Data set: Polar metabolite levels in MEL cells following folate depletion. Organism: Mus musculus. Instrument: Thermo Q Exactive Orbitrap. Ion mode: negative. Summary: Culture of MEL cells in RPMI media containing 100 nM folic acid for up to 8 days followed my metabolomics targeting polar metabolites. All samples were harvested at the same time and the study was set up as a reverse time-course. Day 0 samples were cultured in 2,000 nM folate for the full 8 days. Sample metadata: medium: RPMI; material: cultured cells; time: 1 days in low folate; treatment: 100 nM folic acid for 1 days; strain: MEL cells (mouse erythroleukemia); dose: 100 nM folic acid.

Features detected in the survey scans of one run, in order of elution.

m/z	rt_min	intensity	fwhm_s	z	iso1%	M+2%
244.906	13.92	3.4e4	57	-	-	-
208.935	13.95	1.0e5	55	-	-	-
222.916	13.95	7.9e4	57	-	-	-
238.021	13.95	5.5e4	55	-	-	-
516.968	13.95	4.7e4	21	-	-	-
314.887	13.95	3.9e4	54	-	-	-
288.476	13.95	3.9e4	18	-	-	-
194.940	13.97	3.7e4	46	-	-	-
162.961	13.97	2.6e4	63	-	-	-
105.020	14.00	2.2e5	6	-	-	-
140.979	14.00	4.3e4	112	-	-	-
139.026	14.02	4.3e4	13	-	-	-
555.992	14.05	5.1e4	18	-	-	-
294.905	14.07	2.6e4	52	-	-	-
289.021	14.15	4.7e5	16	1	10	-
135.030	14.15	2.3e5	22	-	-	-
335.027	14.15	3.8e4	38	-	-	-
175.017	14.15	3.1e4	18	-	-	-
317.026	14.15	2.6e4	34	-	-	-
253.078	14.17	2.6e4	32	-	-	-
105.020	14.20	2.6e5	16	-	-	-
310.903	14.20	2.9e4	71	-	-	-
164.984	14.20	2.8e4	171	-	-	-
154.051	14.20	2.5e4	73	-	-	-
138.056	14.20	2.4e4	169	-	-	-
341.044	14.20	2.4e4	44	-	-	-
101.025	14.22	3.3e5	9	-	-	-
147.067	14.22	2.8e4	149	-	-	-
155.072	14.22	2.6e4	148	-	-	-
235.079	14.25	1.5e5	32	-	-	-
173.958	14.25	1.4e5	50	-	-	-
138.988	14.25	3.9e4	340	-	-	-
154.948	14.27	1.8e5	59	-	-	-
96.978	14.27	1.7e5	18	-	-	-
232.925	14.27	1.6e5	64	-	-	-
178.060	14.27	1.3e5	25	-	-	-
236.005	14.27	1.2e5	46	-	-	-
173.097	14.27	1.2e5	22	-	-	-
137.036	14.27	6.9e4	431	-	-	-
251.016	14.27	6.2e4	35	-	-	-
169.099	14.27	6.1e4	194	-	-	-
190.036	14.27	5.8e4	35	-	-	-
407.145	14.27	3.7e4	18	-	-	-
293.064	14.27	3.6e4	28	-	-	-
173.044	14.27	3.4e4	25	-	-	-
144.031	14.27	2.4e4	176	-	-	-
127.077	14.27	2.4e4	55	-	-	-
156.078	14.29	1.8e5	20	-	-	-
145.015	14.29	1.4e5	37	-	-	-
391.181	14.29	1.1e5	22	-	-	-
294.180	14.29	8.7e4	241	-	-	-
295.035	14.29	5.6e4	31	-	-	-
565.295	14.29	5.5e4	18	-	-	-
257.087	14.29	5.3e4	28	-	-	-
239.141	14.29	5.0e4	220	-	-	-
385.163	14.29	4.2e4	18	-	-	-
188.021	14.29	3.6e4	28	-	-	-
581.263	14.29	2.5e4	15	-	-	-
111.009	14.32	3.8e5	82	-	-	-
347.217	14.32	3.7e5	16	1	16	-
117.020	14.32	3.3e5	100	-	-	-
99.009	14.32	2.8e5	164	-	-	-
521.329	14.32	1.9e5	13	1	19	-
229.062	14.32	1.7e5	25	1	10	-
125.900	14.32	7.0e4	7	-	-	-
543.312	14.32	4.8e4	12	-	-	-
235.122	14.32	3.5e4	67	-	-	-
277.983	14.32	2.6e4	15	-	-	-
154.063	14.32	2.6e4	34	-	-	-
170.083	14.32	2.5e4	142	-	-	-
110.025	14.34	2.7e5	15	-	-	-
135.030	14.34	2.5e5	21	1	8	-
258.083	14.34	8.0e4	25	-	-	-
211.061	14.34	7.5e4	28	-	-	-
182.110	14.34	7.2e4	19	-	-	-
357.226	14.34	6.2e4	16	-	-	-
213.085	14.34	5.8e4	28	-	-	-
251.095	14.34	5.8e4	20	-	-	-
112.041	14.34	5.4e4	459	-	-	-
271.082	14.34	4.6e4	22	-	-	-
208.986	14.34	4.5e4	40	-	-	-
531.337	14.34	3.8e4	13	-	-	-
385.175	14.34	3.6e4	18	-	-	-
578.944	14.34	3.6e4	18	-	-	-
209.082	14.34	3.3e4	19	-	-	-
695.444	14.34	3.1e4	15	-	-	-
309.173	14.34	3.1e4	110	-	-	-
237.077	14.34	2.8e4	53	-	-	-
171.089	14.34	2.6e4	18	-	-	-
236.101	14.34	2.4e4	15	-	-	-
174.102	14.37	2.5e5	20	-	-	-
288.968	14.37	9.0e4	16	2	26	-
556.976	14.37	9.0e4	18	-	-	-
379.208	14.37	8.8e4	19	-	-	-
138.094	14.37	8.3e4	19	-	-	-
205.095	14.37	7.0e4	26	-	-	-
326.189	14.37	3.1e4	295	-	-	-
485.028	14.37	3.0e4	26	-	-	-
233.925	14.37	2.9e4	46	-	-	-
407.050	14.37	2.8e4	25	-	-	-
475.164	14.37	2.7e4	23	-	-	-
104.036	14.37	2.6e4	134	-	-	-
130.015	14.37	2.5e4	40	-	-	-
174.955	14.39	9.6e4	44	-	-	-
251.053	14.39	3.1e4	34	-	-	-
174.962	14.39	2.5e4	29	-	-	-
125.900	14.42	6.0e4	10	-	-	-
238.128	14.42	2.4e4	77	-	-	-
84.009	14.44	5.5e5	29	-	-	-
293.177	14.44	4.2e5	496	-	-	-
198.955	14.44	1.4e5	419	-	-	-
505.980	14.44	5.7e4	15	-	-	-
537.980	14.44	4.6e4	19	-	-	-
231.063	14.44	3.5e4	28	-	-	-
373.067	14.44	3.5e4	26	-	-	-
221.155	14.44	2.8e4	128	-	-	-
173.046	14.44	2.7e4	37	-	-	-
236.106	14.44	2.3e4	56	-	-	-
301.052	14.46	8.0e4	37	-	-	-
252.486	14.46	5.6e4	10	-	-	-
279.069	14.46	4.1e4	32	-	-	-
175.018	14.46	3.2e4	29	-	-	-
281.151	14.46	2.9e4	101	-	-	-
279.471	14.46	2.7e4	24	-	-	-
359.982	14.46	2.5e4	21	-	-	-
96.978	14.49	1.4e5	70	-	-	-
347.071	14.49	3.1e4	20	-	-	-
277.145	14.49	2.3e4	168	-	-	-
179.057	14.51	2.6e4	73	-	-	-
101.025	14.59	3.2e5	18	-	-	-
105.020	14.59	2.5e5	18	-	-	-
135.030	14.59	2.1e5	9	-	-	-
134.048	14.59	7.0e4	80	-	-	-
112.936	14.59	4.5e4	101	-	-	-
117.056	14.59	2.8e4	342	-	-	-
314.931	14.59	2.4e4	28	-	-	-
235.954	14.61	3.0e5	269	-	-	-
313.932	14.61	1.3e5	34	-	-	-
347.027	14.61	6.0e4	19	-	-	-
125.901	14.61	5.8e4	18	-	-	-
90.972	14.64	4.3e5	75	-	-	-
236.954	14.64	3.7e4	57	-	-	-
237.951	14.64	2.8e4	25	-	-	-
110.025	14.66	2.5e5	28	-	-	-
94.984	14.66	3.2e4	27	-	-	-
505.990	14.69	3.5e4	81	-	-	-
105.020	14.76	2.2e5	10	-	-	-
135.030	14.79	1.9e5	28	-	-	-
238.021	14.79	3.6e4	24	-	-	-
288.951	14.79	2.7e4	52	-	-	-
116.929	14.84	3.7e5	10	-	-	-
120.973	14.84	1.2e5	125	-	-	-
367.053	14.89	3.4e4	39	-	-	-
125.900	14.91	3.7e4	9	-	-	-
116.929	14.94	3.7e5	26	-	-	-
272.884	14.94	1.9e5	72	-	-	-
273.884	14.94	4.2e4	60	-	-	-
192.912	14.94	4.1e4	223	-	-	-
117.929	14.96	4.8e4	62	-	-	-
238.889	15.01	2.6e4	45	-	-	-
125.900	15.04	3.6e4	11	-	-	-
112.938	15.11	8.8e4	12	-	-	-
195.906	15.14	1.2e5	217	-	-	-
123.902	15.21	1.1e5	186	-	-	-
298.915	15.21	6.4e4	202	-	-	-
125.900	15.24	3.6e4	11	-	-	-
105.020	15.26	2.0e5	14	-	-	-
135.030	15.26	1.9e5	60	1	6	-
194.940	15.29	3.0e4	107	-	-	-
101.025	15.34	3.0e5	65	-	-	-
125.900	15.36	3.0e4	8	-	-	-
95.980	15.41	1.9e5	72	-	-	-
238.893	15.46	6.4e4	17	-	-	-
96.970	15.51	5.0e5	32	-	-	-
105.020	15.51	2.2e5	18	-	-	-
134.048	15.51	5.3e4	38	-	-	-
111.009	15.54	2.7e5	23	-	-	-
96.978	15.56	1.2e5	11	-	-	-
116.929	15.59	2.7e5	12	-	-	-
110.025	15.59	2.7e5	11	-	-	-
320.897	15.61	4.7e4	211	-	-	-
318.859	15.61	4.4e4	17	-	-	-
125.901	15.66	3.9e4	23	-	-	-
105.020	15.71	2.0e5	38	-	-	-
110.025	15.74	2.6e5	20	-	-	-
111.009	15.81	2.3e5	8	-	-	-
116.929	15.84	2.8e5	9	-	-	-
117.020	15.86	2.6e5	66	-	-	-
134.048	15.86	5.0e4	6	-	-	-
220.937	15.94	3.7e4	170	-	-	-
84.009	15.97	5.2e5	53	-	-	-
111.009	15.97	2.7e5	39	-	-	-
90.972	15.99	3.9e5	26	-	-	-
134.048	16.12	5.3e4	15	-	-	-
125.901	16.12	3.4e4	30	-	-	-
116.929	16.14	3.0e5	18	-	-	-
101.025	16.19	2.5e5	6	-	-	-
125.900	16.27	3.2e4	33	-	-	-
105.020	16.32	2.0e5	15	1	5	-
116.929	16.34	2.9e5	11	-	-	-
